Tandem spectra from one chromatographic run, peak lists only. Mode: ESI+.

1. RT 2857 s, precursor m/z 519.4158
193.0536[10]
225.0240[16]
233.9959[7]
237.0215[5]
393.3370[17]
413.4944[92]
419.4519[25]
439.3885[5]
456.3237[19]
475.1762[36]
491.2090[15]
501.4530[100]
502.4155[52]
503.2952[23]
504.3636[54]
505.4856[44]
510.3584[71]
516.1692[17]

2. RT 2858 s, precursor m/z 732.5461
184.0152[100]
185.0046[25]
186.0303[12]
482.4380[3]
494.5738[2]
578.5055[7]
714.6530[2]
715.6403[6]

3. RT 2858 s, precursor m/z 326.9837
98.9843[1]
310.9622[1]
311.9601[1]
326.9848[100]

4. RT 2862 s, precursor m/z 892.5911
286.9496[38]
287.9879[37]
472.3767[36]
541.2822[28]
547.4104[31]
570.5299[38]
628.6607[35]
631.8184[37]
674.6231[30]
675.8196[32]
679.6537[53]
685.5576[39]
709.5165[60]
733.9028[39]
794.7100[53]
828.7260[30]
833.5872[100]
848.2583[27]
860.6315[58]
865.4186[42]
874.7042[55]
875.4896[42]

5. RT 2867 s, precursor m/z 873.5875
95.0859[2]
98.8970[3]
100.9469[2]
103.9569[2]
152.0142[2]
167.0836[2]
184.0734[41]
185.0767[5]
193.0734[2]
203.0525[3]
222.0138[13]
283.0190[100]
324.9745[4]
340.3129[2]
341.0020[4]
379.9121[2]
591.5342[26]
780.6343[2]
813.4399[2]

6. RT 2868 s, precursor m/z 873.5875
184.1223[4]
221.9552[7]
237.0598[4]
282.9391[100]
283.9899[3]
487.3528[7]
590.0819[5]
591.5952[16]
613.6361[48]
621.5363[9]
631.5802[4]
701.6082[4]
769.6440[3]
786.5529[14]
808.7012[4]
815.3856[8]
827.2728[4]
830.9437[6]
855.5785[6]
856.6722[5]
861.5907[5]
867.5671[3]

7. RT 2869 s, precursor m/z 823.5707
509.2764[46]
542.2958[100]
604.2654[71]
725.7222[93]
736.5546[24]
768.2136[60]
775.7936[93]
791.8645[40]

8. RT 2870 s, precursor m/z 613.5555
141.1333[13]
155.1341[14]
165.0419[9]
217.1369[16]
225.1240[36]
263.2718[10]
271.1871[8]
281.2441[100]
297.1520[21]
299.1999[8]
307.2473[16]
327.3284[32]
345.2709[9]
358.0099[25]
359.2017[11]
371.3183[34]
373.3354[37]
500.2379[9]
556.6506[19]
557.3786[59]
595.4976[13]
596.4213[15]

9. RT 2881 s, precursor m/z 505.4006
176.1756[5]
184.0318[5]
255.1931[3]
265.2736[11]
267.1984[15]
283.0581[13]
311.3868[3]
388.2979[15]
473.5649[12]
477.1908[6]
487.5427[100]
488.4396[24]
489.0867[9]
497.0502[6]

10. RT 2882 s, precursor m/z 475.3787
141.1487[38]
155.1586[9]
169.2057[31]
191.1747[12]
215.2092[14]
216.1803[24]
223.1479[10]
288.3311[16]
289.1691[69]
290.1382[25]
303.2632[18]
307.2004[53]
317.2518[31]
320.9087[7]
329.3900[15]
331.3503[43]
370.3515[19]
374.2800[25]
417.4278[100]
419.4377[29]
458.4127[32]

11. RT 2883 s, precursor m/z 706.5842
125.0001[3]
184.0734[100]
185.0770[30]
186.0777[23]
187.0810[4]

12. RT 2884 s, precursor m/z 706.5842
184.0356[100]
184.9792[35]
186.0236[30]
187.0577[2]
225.1103[1]
265.2547[2]
471.3135[1]
611.3209[1]
646.4105[2]
647.9128[1]
687.7378[1]
688.8209[14]
689.5533[1]

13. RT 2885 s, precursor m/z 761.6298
184.0212[100]
185.0220[12]
281.0711[2]
429.2466[3]
441.3940[3]
477.3561[3]
503.4056[3]
505.2755[3]
506.3220[5]
523.4930[2]
539.6203[2]
575.6965[9]
576.6285[55]
604.6516[2]
619.8774[4]
620.6902[3]
663.5748[47]
673.2224[3]
703.6545[74]
743.6886[7]
744.6128[6]
752.3062[2]

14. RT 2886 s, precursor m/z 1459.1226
685.7125[2]
703.6077[57]
704.7013[2]
717.6066[3]
755.5090[1]
756.5534[77]
757.1853[2]
757.8298[1]
770.5742[7]
859.5533[2]
880.6370[2]
886.6367[2]
939.6105[100]
940.5547[2]
1400.0887[2]

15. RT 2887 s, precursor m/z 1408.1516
98.9843[3]
104.1071[2]
124.9999[10]
184.0732[100]
185.0768[13]
186.0776[2]

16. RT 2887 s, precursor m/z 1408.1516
367.1765[1]
685.6917[2]
686.6680[3]
703.6535[72]
704.6433[100]
705.6335[31]
717.6616[3]
718.6659[4]
719.6873[2]
807.7966[1]
886.7174[44]
887.6957[72]
888.6404[29]
889.5320[1]

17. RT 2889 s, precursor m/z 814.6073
184.0230[31]
269.2481[18]
377.1267[5]
549.4634[20]
550.5604[9]
601.6248[8]
607.9485[5]
611.8322[2]
627.5281[3]
629.6121[28]
716.5604[100]
755.4318[35]
756.6129[7]
772.5479[10]
796.9648[75]
797.8882[7]
805.3704[19]

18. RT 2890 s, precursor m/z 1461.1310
686.7235[1]
703.5995[37]
704.6069[46]
705.7482[6]
717.6792[3]
718.6734[3]
756.5710[44]
757.6160[61]
758.6055[18]
770.6042[5]
771.6595[6]
789.7219[1]
859.7957[1]
880.8212[1]
881.6394[1]
887.7251[1]
939.6816[60]
940.6688[100]
941.7437[23]
1401.1906[2]
1442.1486[1]

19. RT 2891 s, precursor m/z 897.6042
283.0653[18]
493.3039[15]
637.5903[100]
639.6264[16]
642.4388[14]
655.7822[12]
679.3606[21]
712.5530[23]
713.4062[12]
721.3950[11]
783.3892[14]
796.8268[15]
801.5104[15]
811.6061[15]
814.4742[16]
823.5664[21]
828.5784[16]
838.1592[19]
841.4999[18]
861.4899[16]
879.6495[31]
880.4680[27]

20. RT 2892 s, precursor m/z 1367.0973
664.5849[100]
665.6190[1]
678.6051[8]
685.7050[2]
703.6448[53]
704.5992[1]
717.6658[4]
767.7233[2]
788.7761[2]
847.6376[76]
848.4517[1]
886.6416[5]
1308.1218[2]

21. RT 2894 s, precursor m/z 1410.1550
98.9842[1]
104.1070[1]
124.9999[5]
184.0732[100]
185.0768[23]
186.0776[11]
187.0817[1]
1298.1124[2]

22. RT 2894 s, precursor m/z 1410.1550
367.1893[1]
370.2063[1]
685.6599[2]
686.7515[2]
687.7504[3]
703.6455[25]
704.6524[82]
705.6304[100]
706.6979[74]
707.6778[28]
718.8217[3]
719.6941[4]
720.7729[3]
791.8235[1]
809.7200[2]
886.7111[12]
887.7905[34]
888.7848[77]
889.6843[75]
890.7894[40]
1351.1731[1]
1392.2249[3]

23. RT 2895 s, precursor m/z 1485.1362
685.6415[2]
703.6384[53]
704.6460[6]
717.7426[4]
780.6390[9]
781.6040[12]
782.6044[83]
783.7683[2]
795.7263[2]
796.6248[5]
885.7163[2]
886.8048[2]
906.6783[1]
963.7091[9]
964.7202[17]
965.6832[100]
966.8623[1]

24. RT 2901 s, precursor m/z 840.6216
184.0909[98]
262.0278[19]
432.3668[14]
495.5301[19]
508.1914[20]
545.1191[13]
633.2966[13]
654.6724[28]
655.6719[100]
710.9578[18]
740.5715[12]
742.5873[21]
754.3416[16]
759.3905[22]
766.6726[35]
781.6331[74]
798.5435[17]
809.3899[22]
812.4374[34]
822.5493[15]
823.6333[66]
825.6826[15]

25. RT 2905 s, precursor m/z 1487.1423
685.8005[1]
686.6059[2]
703.6384[37]
704.6652[39]
705.7272[8]
717.7399[2]
718.7167[2]
730.6970[2]
756.6706[2]
782.6473[56]
783.6448[64]
784.6135[17]
796.6589[6]
797.6824[7]
798.6582[2]
885.7644[1]
886.8212[2]
887.7452[2]
965.7084[60]
966.6995[100]
967.6893[29]
1427.2767[2]

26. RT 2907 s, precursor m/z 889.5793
285.9317[6]
341.2460[6]
363.4259[4]
467.3194[10]
583.1774[13]
605.4418[13]
619.4153[3]
627.6984[2]
629.6030[100]
651.7523[13]
706.5487[4]
725.7141[6]
759.0359[8]
766.5808[3]
804.7900[8]
807.5034[5]
847.6052[6]
853.9008[3]
871.7314[62]

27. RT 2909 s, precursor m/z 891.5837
346.2576[15]
451.9110[11]
473.3729[11]
500.5169[14]
520.6349[10]
525.4548[12]
567.2640[12]
591.5903[13]
606.4427[11]
611.0977[19]
625.5305[18]
630.6316[34]
631.6650[100]
704.7740[11]
747.8531[12]
767.4965[19]
814.4681[14]
832.7014[16]
835.4725[9]
847.7831[14]
873.0616[18]
873.8204[39]

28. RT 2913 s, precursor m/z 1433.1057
685.6206[2]
703.6144[57]
717.7551[3]
726.6349[1]
728.5834[2]
729.7126[2]
730.6283[70]
731.3915[1]
744.6573[7]
833.8214[2]
854.6069[2]
886.7523[2]
913.6309[100]
914.4200[3]
1173.5690[1]
1374.2346[1]

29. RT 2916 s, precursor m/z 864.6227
213.2351[20]
300.1713[18]
355.3757[37]
476.5640[52]
502.4839[23]
540.6226[37]
560.4017[93]
567.5074[66]
584.4441[22]
665.5328[50]
758.7003[43]
763.7091[39]
766.7551[49]
780.5378[29]
782.7832[20]
800.9825[58]
804.9406[40]
805.5797[74]
808.5449[39]
846.9688[64]
857.3107[100]

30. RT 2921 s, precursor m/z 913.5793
95.0859[7]
184.0730[52]
215.0422[5]
267.8359[5]
271.2397[11]
283.0186[100]
284.0219[32]
285.0241[15]
295.2420[15]
313.2523[29]
341.3049[52]
369.2777[41]
384.2111[5]
443.8030[5]
467.5312[5]
622.1660[5]
631.5573[17]
648.3959[5]
653.5516[26]
802.3480[5]
837.1162[6]
896.5903[5]

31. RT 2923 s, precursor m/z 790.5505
183.9750[13]
603.5878[11]
604.5515[17]
605.5682[100]
606.7512[1]
649.6780[2]
692.4940[27]
731.5465[6]
772.6355[5]
773.5571[3]

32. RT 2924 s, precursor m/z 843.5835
184.0817[79]
241.2263[18]
323.2828[27]
490.5883[19]
521.1185[21]
658.7895[36]
660.7493[30]
661.5883[21]
665.2633[23]
681.6021[21]
683.9121[19]
722.0895[33]
746.5308[20]
771.5044[19]
783.6353[43]
784.5219[62]
785.4369[39]
786.3501[24]
787.9385[36]
813.7764[36]
825.7307[100]
826.4753[58]

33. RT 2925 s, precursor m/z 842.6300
184.0928[87]
227.1967[37]
312.2774[28]
387.4184[25]
415.3496[29]
450.4205[17]
486.3064[22]
524.4092[20]
556.3368[41]
558.3455[16]
655.6162[29]
660.6221[18]
681.7722[17]
692.4564[31]
693.6196[34]
744.6184[26]
768.6958[22]
782.8240[35]
783.5308[95]
784.4894[21]
824.8047[100]
825.8318[48]

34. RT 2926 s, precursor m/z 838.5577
184.0903[8]
295.1494[3]
357.1564[4]
380.4454[4]
411.3276[3]
412.3468[4]
554.5735[5]
570.3873[7]
586.4960[3]
620.4354[5]
651.7847[9]
653.6717[100]
654.5893[3]
655.6735[4]
703.7057[4]
727.5005[3]
740.6906[21]
778.9044[8]
779.7905[14]
791.7644[5]
820.4355[46]
822.2479[4]

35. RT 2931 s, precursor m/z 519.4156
165.0248[8]
264.3293[100]
265.1858[35]
265.7975[29]
314.3780[22]
500.4361[16]
501.3758[42]
503.6882[31]
504.3209[7]

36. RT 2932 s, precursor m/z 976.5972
338.1084[12]
395.4543[17]
427.3495[15]
547.1208[10]
712.7955[27]
716.5667[100]
718.9788[19]
734.8523[15]
820.6469[10]
858.0906[11]
880.6472[16]
906.6288[11]
915.8411[21]
916.5658[20]
917.8455[10]
919.3761[19]
930.6718[20]
949.7050[17]
956.0117[13]
957.7450[18]
958.7314[72]
959.6661[25]

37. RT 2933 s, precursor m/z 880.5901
314.2553[7]
469.4940[8]
502.4826[16]
520.4146[8]
549.7123[9]
587.4232[13]
600.3848[19]
603.8969[14]
624.1921[10]
663.0286[14]
698.5466[9]
761.5822[8]
793.5956[45]
794.6907[15]
811.4048[14]
820.6403[100]
821.6418[37]
838.4077[13]
847.3164[8]
854.3032[9]
862.6993[30]
880.5980[90]

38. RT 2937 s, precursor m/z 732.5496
183.9810[100]
184.9871[22]
186.0668[2]
303.1094[1]
474.3655[1]
476.3725[1]
493.0163[3]
591.5215[1]
630.4730[1]
672.5872[1]
677.5728[1]
686.7837[1]
702.2317[3]
713.6462[4]
714.4240[1]
715.2495[1]
715.9319[2]

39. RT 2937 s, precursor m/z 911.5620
283.0051[44]
341.2968[1]
627.3842[2]
629.6648[19]
651.6204[100]
669.6422[5]

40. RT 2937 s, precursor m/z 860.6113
110.0217[1]
116.8733[1]
120.9664[8]
124.9999[4]
133.8226[1]
163.0745[1]
184.0732[100]
185.0769[13]
186.0773[7]
202.9782[1]
207.9981[21]
242.1982[1]
262.0505[8]
383.4159[1]
458.9799[1]
461.0640[1]
516.7862[1]
669.7446[1]
716.9053[1]

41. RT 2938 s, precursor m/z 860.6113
184.0524[34]
207.9478[28]
483.5094[23]
500.9921[44]
518.6179[20]
522.6851[54]
592.2679[80]
603.5739[82]
604.5651[23]
633.6021[62]
675.6451[100]
677.6696[21]
742.4572[30]
773.7433[74]
782.2275[73]
800.5201[24]
804.2159[47]
805.5909[53]
823.9026[60]
842.1829[34]
842.8732[89]
851.9301[45]

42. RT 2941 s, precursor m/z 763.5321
95.0856[3]
104.1069[1]
109.1009[2]
123.1158[1]
124.9997[2]
135.1161[1]
159.9764[2]
184.0730[100]
185.0766[16]
186.0777[3]
265.2545[2]
297.1660[2]
325.1581[19]
327.1722[2]
343.1701[7]
345.1840[6]
501.2048[2]
566.7738[1]
578.5220[17]
604.5358[5]
665.4551[83]
753.5695[1]

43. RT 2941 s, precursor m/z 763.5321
184.0344[8]
479.2589[1]
577.5831[11]
578.5971[100]
579.5402[2]
604.7109[11]
622.6224[2]
626.6487[10]
665.5123[82]
666.3914[1]
703.6027[1]
745.5793[2]

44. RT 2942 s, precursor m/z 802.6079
183.9878[100]
279.0002[5]
478.4269[14]
532.4475[15]
613.6180[4]
619.8038[7]
652.3754[8]
657.4779[16]
661.6617[12]
715.5258[16]
717.6278[6]
743.5197[21]
746.6924[7]
779.6182[29]
784.6663[34]

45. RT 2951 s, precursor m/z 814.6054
361.1382[19]
371.3002[21]
490.1826[18]
502.7275[19]
512.4689[46]
528.2764[31]
529.3934[39]
548.2371[51]
608.7213[25]
620.4514[50]
628.7722[16]
631.4049[19]
655.8138[16]
666.5909[22]
690.5038[18]
716.5161[100]
729.6791[33]
755.3033[70]
756.5244[47]
768.6060[37]
796.4852[70]
805.1932[27]

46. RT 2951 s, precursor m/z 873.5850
184.0730[100]
185.0764[8]
269.2298[3]
277.9983[3]
283.0189[34]
285.0215[3]
487.0663[3]
566.4407[3]
583.9310[3]
591.5166[5]
641.0393[3]
756.8568[3]
873.5786[12]

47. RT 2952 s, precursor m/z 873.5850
184.0164[14]
265.2214[11]
283.0135[78]
284.0237[10]
505.4249[6]
589.6015[20]
590.6199[11]
591.5685[92]
593.5714[8]
613.6542[100]
631.6789[25]
688.6818[32]
710.7151[8]
726.6857[6]
785.2538[6]
786.4536[22]
787.5370[19]
814.6462[6]
830.1188[8]
838.5966[10]
855.0645[7]
855.6825[22]

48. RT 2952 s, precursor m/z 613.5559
169.1268[9]
171.0526[9]
175.1353[8]
189.2037[6]
203.1709[37]
213.0919[10]
215.1346[6]
241.1938[12]
245.1819[6]
253.3153[9]
269.1541[100]
271.2054[16]
287.1946[30]
291.3214[6]
309.2423[30]
325.1583[7]
327.3745[15]
343.1466[14]
381.3176[8]
556.4007[13]
557.3547[39]
595.5955[10]

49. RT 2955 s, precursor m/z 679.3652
184.1210[100]
185.0582[23]
201.1239[3]
216.0481[3]
293.3504[6]
305.0316[3]
367.4447[3]
369.4497[4]
397.3184[3]
483.3672[5]
519.7218[3]
567.3489[14]
581.2596[6]
606.7220[3]
617.4655[4]
623.4874[36]
647.6396[4]
661.5851[15]
662.5942[21]
663.5149[6]
671.1006[6]
677.4176[3]

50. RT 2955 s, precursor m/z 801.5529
221.1764[17]
322.1459[13]
357.3219[10]
371.4185[12]
433.3660[9]
489.0992[6]
517.9574[12]
523.6049[20]
564.3881[11]
592.3594[23]
601.6152[11]
626.9004[18]
701.6229[39]
741.4946[18]
742.5609[72]
773.9620[16]
783.5765[74]
784.8516[100]
799.2524[65]

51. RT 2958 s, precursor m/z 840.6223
184.0494[62]
546.5365[9]
574.4714[10]
577.4528[6]
580.7078[6]
603.6630[14]
606.4556[7]
654.0281[24]
654.8660[10]
655.6182[100]
657.8018[9]
699.6241[9]
711.5081[9]
742.5135[6]
743.5554[5]
755.4750[18]
781.7252[6]
782.6680[5]
798.4253[7]
805.5325[9]
808.5083[6]
822.6393[25]

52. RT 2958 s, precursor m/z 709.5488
124.9997[2]
184.0731[100]
185.0768[37]
186.0775[29]
187.0814[3]

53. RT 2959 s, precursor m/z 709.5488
184.0116[100]
184.9861[55]
185.9939[38]
187.0548[4]
452.3482[2]
498.5239[1]
551.8510[1]
585.5675[2]
611.4402[1]
641.1663[1]
647.7151[1]
649.5381[1]
650.5608[2]
651.3959[2]
691.4281[5]
692.5583[2]

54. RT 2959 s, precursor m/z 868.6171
184.1461[25]
287.0173[18]
416.2605[14]
532.6194[20]
546.4459[18]
569.8470[14]
584.1021[25]
585.4988[27]
603.6186[19]
683.0481[26]
685.3755[63]
726.2968[27]
750.8046[15]
770.8684[31]
781.7185[17]
794.7789[31]
809.1473[100]
810.0129[15]
812.5377[29]
849.6097[23]
850.5509[32]
859.4768[17]

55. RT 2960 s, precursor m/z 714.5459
183.9516[100]
184.7980[3]
219.2151[2]
309.2314[1]
375.2048[3]
430.3010[2]
440.3036[2]
464.3753[2]
469.2572[1]
470.4619[2]
475.7808[3]
478.3724[2]
502.3188[4]
504.5196[5]
573.5310[7]
653.6956[3]
654.5964[9]
671.5461[3]
678.7471[3]
682.0116[3]
696.4980[3]
697.7216[5]

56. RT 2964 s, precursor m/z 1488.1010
703.7040[2]
704.7515[4]
706.5260[73]
707.6410[2]
720.5953[11]
731.5146[1]
744.7241[1]
756.6656[1]
758.5696[1]
781.7919[4]
782.6334[100]
783.6766[6]
784.6333[3]
796.1011[1]
796.7294[14]
889.6854[5]
965.6107[7]
966.7488[6]
967.7271[6]
1429.1251[6]

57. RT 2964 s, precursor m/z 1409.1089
685.5980[1]
702.6149[1]
703.5875[59]
704.5674[3]
705.7072[3]
706.5847[66]
717.6377[2]
720.5358[7]
791.9210[1]
809.6748[1]
830.6466[1]
886.6753[2]
887.6599[1]
889.6305[100]
890.8086[1]
1350.0924[1]
1391.3684[1]

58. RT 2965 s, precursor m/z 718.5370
183.9601[100]
184.9733[7]
340.0979[2]
433.3395[1]
478.3760[4]
517.4447[2]
523.7657[1]
530.3865[3]
557.1119[1]
558.1691[1]
594.0221[2]
603.4838[1]
642.4108[2]
645.6230[2]
656.6107[2]
674.7356[3]
675.5942[5]
682.0386[1]
699.6324[4]

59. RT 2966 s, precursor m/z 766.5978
95.0856[2]
109.1009[2]
117.0703[1]
121.1007[2]
124.9996[3]
131.0858[1]
146.9817[22]
184.0730[100]
185.0768[4]
186.0776[2]
327.1554[3]
328.1582[3]
339.2896[4]
340.2917[4]
341.2962[2]
561.4862[7]
583.4711[16]
624.5089[2]
625.5089[13]
668.4585[40]
707.4594[3]
766.6069[2]

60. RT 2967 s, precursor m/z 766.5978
184.0695[15]
327.0909[2]
467.3488[1]
481.1192[3]
583.4579[23]
584.4315[1]
623.6183[7]
624.5292[15]
625.5283[83]
626.3822[4]
639.4203[2]
666.5187[3]
668.4933[77]
669.2657[2]
684.5592[2]
706.7953[5]
707.5133[100]
708.5455[23]
709.3693[2]
728.8872[3]
748.4823[4]
749.5234[3]

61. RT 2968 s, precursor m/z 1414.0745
706.6456[89]
707.6182[100]
708.6003[29]
720.6126[12]
721.6302[17]
722.5945[5]
792.7982[1]
889.6885[5]
890.6910[7]
891.6882[2]
1354.1101[4]
1355.0521[3]

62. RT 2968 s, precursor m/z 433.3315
98.9843[100]
149.0231[8]
172.9773[1]
208.9530[21]
210.9499[34]
212.9464[5]
320.9188[6]
322.9172[3]
347.6878[1]

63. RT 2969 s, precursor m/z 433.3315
139.1016[35]
175.1698[12]
229.0003[12]
289.2450[13]
295.2808[33]
320.9621[51]
322.9969[36]
323.9118[100]
345.0944[90]
361.8560[26]
376.9797[27]
415.3536[70]

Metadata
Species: Homo sapiens
Instrument: LTQ Orbitrap Velos
Material: cultured lung cells, lipid extract
Strain: Calu-3
Method: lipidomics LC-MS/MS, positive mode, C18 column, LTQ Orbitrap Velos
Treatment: mock infection
Time: 12 h
Extract: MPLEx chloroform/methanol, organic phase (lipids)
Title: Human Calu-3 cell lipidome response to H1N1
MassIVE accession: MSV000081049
